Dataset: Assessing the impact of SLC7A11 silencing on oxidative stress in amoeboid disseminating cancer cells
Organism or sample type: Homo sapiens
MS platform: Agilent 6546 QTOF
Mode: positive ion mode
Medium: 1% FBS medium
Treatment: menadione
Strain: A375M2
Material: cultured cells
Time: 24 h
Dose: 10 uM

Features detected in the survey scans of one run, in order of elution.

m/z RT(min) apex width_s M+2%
227.100 10.00 1.3e4 6 -
313.051 10.00 1.3e4 6 -
533.304 10.00 1.2e4 5 -
510.994 10.00 1.1e4 6 -
160.074 10.00 9.5e3 4 -
526.959 10.00 8.3e3 6 -
139.085 10.00 7.6e3 6 -
247.109 10.00 7.4e3 6 -
532.976 10.00 6.8e3 4 -
491.122 10.00 6.7e3 5 -
1126.616 10.00 5.8e3 7 -
664.975 10.00 5.5e3 4 -
539.262 10.02 1.2e4 6 -
202.105 10.02 1.2e4 6 -
438.206 10.02 8.9e3 4 -
267.118 10.02 8.7e3 8 -
379.195 10.02 5.8e3 4 -
420.184 10.02 5.5e3 6 -
199.106 10.04 9.8e3 5 -
186.056 10.04 6.2e3 4 -
453.340 10.05 1.3e4 5 -
564.354 10.05 9.8e3 6 -
309.103 10.05 6.6e3 7 -
414.127 10.07 3.4e4 5 -
392.145 10.07 5.8e3 4 -
113.070 10.09 3.4e4 6 -
183.147 10.09 3.4e4 6 -
551.234 10.09 2.8e4 4 -
169.132 10.09 2.6e4 6 -
220.933 10.09 2.6e4 12 -
579.233 10.09 2.5e4 4 -
835.370 10.09 2.4e4 4 -
198.951 10.09 2.3e4 44 -
125.070 10.09 2.3e4 6 -
144.064 10.09 2.3e4 6 -
158.116 10.09 2.1e4 6 -
493.037 10.09 1.9e4 7 -
251.100 10.09 1.9e4 5 -
183.111 10.09 1.8e4 6 -
557.249 10.09 1.7e4 4 -
647.020 10.09 1.6e4 6 -
458.153 10.09 1.6e4 6 -
290.193 10.09 1.5e4 5 -
188.028 10.09 1.5e4 6 -
482.232 10.09 1.3e4 6 -
509.003 10.09 1.3e4 6 -
138.090 10.09 1.3e4 6 -
325.122 10.09 1.3e4 6 -
749.178 10.09 1.3e4 4 -
341.099 10.09 1.2e4 4 -
535.259 10.09 1.2e4 4 -
573.217 10.09 1.2e4 4 -
727.197 10.09 1.2e4 4 -
141.064 10.09 1.1e4 6 -
455.079 10.09 9.8e3 5 -
317.084 10.09 9.2e3 4 -
211.386 10.09 8.8e3 4 -
851.337 10.09 8.6e3 4 -
668.998 10.09 7.8e3 6 -
499.056 10.09 7.1e3 5 -
239.137 10.09 6.7e3 6 -
712.907 10.09 6.7e3 8 -
127.085 10.09 6.3e3 4 -
281.079 10.09 5.9e3 4 -
653.329 10.10 9.9e3 5 -
712.407 10.10 9.4e3 7 -
334.113 10.10 8.7e3 6 -
363.081 10.10 8.1e3 5 -
857.565 10.12 2.7e4 7 -
952.515 10.12 2.1e4 7 -
190.178 10.12 1.6e4 4 -
714.555 10.12 1.5e4 6 -
142.158 10.12 1.1e4 4 -
439.122 10.12 9.7e3 4 -
859.762 10.12 8.7e3 5 -
1224.515 10.12 8.1e3 7 -
952.175 10.12 6.9e3 7 -
954.733 10.12 6.2e3 8 -
1074.196 10.12 5.7e3 7 -
857.466 10.14 3.3e4 7 -
779.515 10.14 3.0e4 8 -
857.363 10.14 2.9e4 9 -
173.106 10.14 2.7e4 6 -
779.696 10.14 2.2e4 8 -
857.263 10.14 2.0e4 9 -
714.724 10.14 1.9e4 7 -
1071.576 10.14 1.6e4 6 -
952.404 10.14 1.5e4 7 -
952.289 10.14 1.4e4 5 -
714.639 10.14 1.4e4 8 -
952.849 10.14 1.4e4 9 -
330.225 10.14 1.3e4 5 -
781.605 10.14 1.2e4 8 -
781.696 10.14 8.6e3 7 -
1071.199 10.14 8.6e3 8 -
859.654 10.14 8.4e3 7 -
1224.657 10.14 7.9e3 9 -
1071.952 10.14 7.6e3 8 -
830.586 10.14 7.5e3 9 -
714.473 10.14 7.3e3 6 -
1224.375 10.14 7.1e3 8 -
859.464 10.14 6.9e3 9 -
779.242 10.14 6.8e3 5 -
781.418 10.14 6.8e3 7 -
954.848 10.14 6.6e3 7 -
1074.072 10.14 6.2e3 5 -
716.472 10.14 5.9e3 4 -
857.959 10.14 5.7e3 8 -
996.498 10.14 5.6e3 6 -
859.362 10.14 5.6e3 6 -
194.077 10.14 5.5e3 5 -
779.606 10.15 3.1e4 7 -
743.426 10.15 2.9e4 9 16
779.787 10.15 1.9e4 8 -
1071.453 10.15 1.6e4 8 -
779.333 10.15 1.6e4 8 -
714.808 10.15 1.5e4 8 -
1071.326 10.15 1.5e4 7 -
857.164 10.15 1.4e4 8 -
779.877 10.15 1.3e4 8 -
1071.588 10.15 1.2e4 7 -
428.258 10.15 1.2e4 4 -
372.216 10.15 1.1e4 5 -
857.864 10.15 1.0e4 8 -
781.510 10.15 1.0e4 5 -
954.955 10.15 1.0e4 7 -
779.968 10.15 9.4e3 7 -
859.561 10.15 8.1e3 7 -
861.862 10.15 7.9e3 5 -
123.116 10.15 7.9e3 6 -
766.698 10.15 6.3e3 5 -
861.663 10.15 5.8e3 4 -
779.424 10.17 2.2e4 8 -
791.155 10.17 1.2e4 9 -
859.665 10.17 9.2e3 7 -
714.889 10.17 8.9e3 7 -
109.942 10.17 8.4e3 76 -
246.932 10.17 7.1e3 72 -
781.789 10.17 6.2e3 8 -
968.731 10.17 6.1e3 7 -
955.283 10.17 5.7e3 7 -
869.969 10.19 1.8e4 9 -
790.973 10.19 1.4e4 8 -
791.064 10.19 1.3e4 8 -
583.288 10.19 1.3e4 5 -
966.404 10.19 1.1e4 8 -
724.978 10.19 1.0e4 5 -
1087.208 10.19 9.9e3 7 -
1086.830 10.19 8.9e3 8 -
725.227 10.19 8.7e3 8 -
830.667 10.19 8.7e3 7 -
830.501 10.19 7.9e3 10 -
790.699 10.19 7.2e3 9 -
792.880 10.19 6.8e3 5 -
872.165 10.19 6.8e3 6 -
870.268 10.19 6.8e3 8 -
872.266 10.19 6.4e3 6 -
608.380 10.19 6.1e3 4 -
872.061 10.19 5.8e3 8 -
780.060 10.19 5.8e3 8 -
857.871 10.19 5.7e3 4 -
725.394 10.19 5.5e3 7 -
195.111 10.20 1.5e4 6 -
870.069 10.20 1.5e4 8 -
869.769 10.20 1.3e4 7 -
966.296 10.20 1.0e4 8 -
725.143 10.20 1.0e4 5 -
725.060 10.20 9.1e3 7 -
791.246 10.20 8.9e3 6 -
1087.084 10.20 8.7e3 8 -
776.313 10.20 8.1e3 9 -
917.551 10.20 6.8e3 6 -
1242.522 10.20 6.7e3 5 -
1009.006 10.20 6.5e3 7 -
1242.385 10.20 6.2e3 4 -
840.757 10.20 5.6e3 6 -
372.150 10.22 2.7e4 5 -
869.869 10.22 2.0e4 7 -
790.881 10.22 1.7e4 7 -
144.064 10.22 1.6e4 5 -
966.413 10.22 1.2e4 9 -
869.666 10.22 9.5e3 7 -
312.153 10.22 9.5e3 6 -
917.369 10.22 9.2e3 7 -
334.134 10.22 8.9e3 4 -
264.045 10.22 8.6e3 10 -
917.279 10.22 8.5e3 7 -
966.185 10.22 8.4e3 7 -
840.924 10.22 8.3e3 9 -
841.004 10.22 8.0e3 8 -
281.108 10.22 7.8e3 8 -
917.183 10.22 7.5e3 8 -
917.456 10.22 6.3e3 5 -
841.255 10.22 5.9e3 7 -
872.361 10.22 5.8e3 7 -
112.111 10.24 2.8e4 5 -
158.116 10.24 2.3e4 5 -
183.148 10.24 2.0e4 5 -
141.101 10.24 1.9e4 6 -
551.234 10.24 1.5e4 4 -
647.018 10.24 1.2e4 5 -
110.974 10.24 1.1e4 5 -
210.108 10.24 1.1e4 4 -
727.195 10.24 1.1e4 4 -
697.355 10.24 9.7e3 5 -
242.915 10.24 9.7e3 33 -
966.742 10.24 9.4e3 9 -
341.099 10.24 8.3e3 5 -
455.079 10.24 8.2e3 5 -
1086.959 10.24 8.2e3 7 -
776.467 10.24 7.9e3 9 -
363.080 10.24 7.8e3 6 -
477.062 10.24 7.4e3 5 -
840.847 10.24 7.0e3 7 -
309.128 10.24 6.2e3 5 -
317.085 10.24 5.8e3 4 -
425.052 10.24 5.8e3 4 -
138.090 10.24 5.7e3 4 -
173.106 10.25 3.1e4 5 -
493.037 10.25 1.9e4 7 -
325.121 10.25 1.1e4 5 -
202.923 10.25 8.8e3 72 -
114.054 10.25 7.7e3 4 -
668.997 10.25 7.1e3 6 -
690.980 10.25 6.2e3 6 -
699.399 10.27 1.2e4 6 -
515.019 10.27 8.7e3 9 -
132.067 10.27 6.0e3 4 -
882.474 10.27 5.9e3 5 -
223.092 10.29 9.0e3 9 -
252.863 10.29 7.3e3 73 -
267.118 10.29 6.1e3 8 -
870.174 10.29 5.7e3 4 -
882.376 10.29 5.7e3 5 -
158.080 10.30 2.0e4 7 -
428.825 10.30 1.8e4 74 -
218.887 10.30 1.1e4 27 -
258.880 10.30 1.0e4 24 -
282.890 10.30 8.9e3 23 -
566.841 10.30 8.8e3 31 -
374.902 10.30 8.5e3 78 -
456.823 10.30 8.5e3 23 -
239.965 10.30 8.2e3 78 -
749.392 10.30 5.8e3 4 -
371.989 10.30 5.8e3 7 -
357.210 10.30 5.8e3 4 -
802.343 10.30 5.6e3 4 -
102.925 10.32 3.0e4 60 -
116.940 10.32 2.5e4 64 -
130.085 10.32 1.9e4 7 -
412.859 10.32 1.9e4 34 -
434.841 10.32 1.4e4 24 -
269.111 10.32 1.1e4 7 -
140.949 10.32 1.0e4 23 -
372.868 10.32 1.0e4 12 -
340.175 10.32 9.4e3 6 -
450.806 10.32 9.4e3 11 -
673.334 10.32 9.1e3 4 -
126.935 10.32 8.4e3 36 -
136.930 10.32 7.9e3 39 -
304.884 10.32 7.5e3 24 -
652.404 10.32 6.6e3 4 -
394.850 10.32 6.5e3 6 -
1028.877 10.32 6.0e3 10 -
1028.779 10.32 5.9e3 4 -
870.750 10.32 5.9e3 5 -
610.803 10.32 5.5e3 8 -
198.939 10.34 1.6e4 74 -
242.031 10.34 1.1e4 11 -
453.340 10.34 9.4e3 5 -
854.083 10.34 9.1e3 9 -
1065.864 10.34 9.0e3 10 -
226.054 10.34 8.8e3 8 -
940.293 10.34 7.6e3 6 -
854.298 10.34 7.0e3 6 -
943.227 10.34 6.3e3 5 -
376.891 10.34 5.5e3 44 -
1065.528 10.35 1.4e4 11 -
1065.797 10.35 1.3e4 7 -
1141.709 10.35 1.3e4 10 -
999.123 10.35 1.2e4 10 -
1065.605 10.35 1.2e4 13 -
999.057 10.35 9.1e3 9 -
1065.932 10.35 9.0e3 6 -
998.869 10.35 8.0e3 7 -
1077.256 10.35 7.9e3 6 -
741.380 10.35 7.2e3 4 -
854.007 10.35 5.8e3 10 -
1065.595 10.37 1.3e4 11 -
1141.565 10.37 1.0e4 8 -
1141.494 10.37 1.0e4 8 -
854.149 10.37 1.0e4 6 -
998.995 10.37 1.0e4 11 -
999.245 10.37 9.9e3 8 -
1017.995 10.37 8.6e3 6 -
854.223 10.37 8.2e3 17 -
947.766 10.37 8.1e3 9 -
1075.603 10.37 7.5e3 10 -
919.778 10.37 7.3e3 7 -
1152.357 10.37 6.9e3 8 -
940.471 10.37 6.3e3 8 -
326.866 10.37 6.3e3 7 -
1163.073 10.37 6.2e3 12 -
1141.422 10.37 5.9e3 7 -
1073.933 10.39 2.5e4 8 -
1073.866 10.39 2.4e4 9 -
1006.811 10.39 2.1e4 11 -
1073.671 10.39 1.6e4 10 -
1073.799 10.39 1.5e4 10 -
1150.355 10.39 1.5e4 7 -
1141.639 10.39 1.5e4 10 -
1006.751 10.39 1.4e4 12 -
1007.062 10.39 1.3e4 11 -
1163.207 10.39 1.0e4 9 -
1238.927 10.39 1.0e4 5 -
1150.279 10.39 9.6e3 6 -
999.186 10.39 9.3e3 6 -
1085.673 10.39 9.2e3 6 -
1150.853 10.39 9.2e3 9 -
1085.595 10.39 9.1e3 13 -
1006.623 10.39 9.0e3 14 -
1239.154 10.39 8.6e3 8 -
1065.325 10.39 8.4e3 10 -
1017.809 10.39 8.3e3 6 -
1239.073 10.39 8.3e3 6 -
1141.779 10.39 8.2e3 8 -
1075.466 10.39 8.1e3 11 -
919.854 10.39 7.9e3 12 -
1077.322 10.39 7.7e3 6 -
1239.226 10.39 7.7e3 5 -
862.938 10.39 7.7e3 11 -
998.932 10.39 7.6e3 6 -
1152.136 10.39 7.4e3 7 -
1085.531 10.39 7.4e3 6 -
854.158 10.39 7.2e3 21 -
1150.989 10.39 7.2e3 6 -
999.068 10.39 6.9e3 11 -
863.013 10.39 6.9e3 18 -
1163.138 10.39 6.8e3 8 -
863.082 10.39 6.6e3 5 -
1075.532 10.39 6.4e3 17 -
1077.393 10.39 6.3e3 8 -
1229.224 10.39 6.2e3 6 -
1153.703 10.39 6.2e3 5 -
1087.062 10.39 6.0e3 15 -
1238.766 10.39 5.9e3 6 -
1008.248 10.39 5.8e3 8 -
1252.532 10.39 5.7e3 11 -
1085.932 10.39 5.5e3 8 -
392.145 10.40 2.3e4 6 -
1006.999 10.40 1.9e4 6 -
1150.640 10.40 1.9e4 8 -
1150.712 10.40 1.8e4 10 -
1006.873 10.40 1.7e4 9 -
1073.731 10.40 1.7e4 8 -
1065.462 10.40 1.5e4 9 -
1074.200 10.40 1.4e4 9 -
1238.844 10.40 1.2e4 7 -
1238.993 10.40 1.2e4 9 -
1074.264 10.40 1.1e4 9 -
1065.393 10.40 1.1e4 11 -
1073.661 10.40 1.0e4 11 -
1140.633 10.40 9.9e3 6 -
1075.329 10.40 9.6e3 8 -
1082.129 10.40 8.9e3 16 -
1238.916 10.40 8.3e3 10 -
1017.869 10.40 7.6e3 11 -
1152.067 10.40 7.4e3 8 -
1141.356 10.40 7.2e3 5 -
947.528 10.40 6.8e3 7 -
929.399 10.40 6.4e3 14 -
1164.707 10.40 6.1e3 7 -
1066.001 10.40 5.9e3 8 -
1008.316 10.40 5.7e3 9 -
1257.294 10.40 5.6e3 8 -
567.359 10.42 2.3e4 5 -
1150.568 10.42 2.0e4 8 -
1150.498 10.42 1.9e4 7 -
1006.935 10.42 1.8e4 9 -
1150.426 10.42 1.4e4 9 -
1159.569 10.42 1.3e4 12 -
603.335 10.42 1.3e4 5 -
1082.197 10.42 1.2e4 10 -
1152.219 10.42 9.4e3 9 -
947.830 10.42 8.9e3 8 -
295.112 10.42 8.5e3 6 -
1082.209 10.42 8.2e3 13 -
947.647 10.42 8.0e3 10 -
1162.992 10.42 7.6e3 9 -
1085.661 10.42 7.5e3 10 -
1150.924 10.42 7.2e3 15 -
1085.603 10.42 6.9e3 8 -
1073.598 10.42 6.6e3 13 -
1082.518 10.42 6.0e3 7 -
1081.996 10.42 5.6e3 7 -
1150.210 10.42 5.6e3 7 -
1252.612 10.42 5.5e3 6 -
1248.453 10.42 5.5e3 13 -
362.188 10.44 2.7e4 5 -
439.226 10.44 2.4e4 5 -
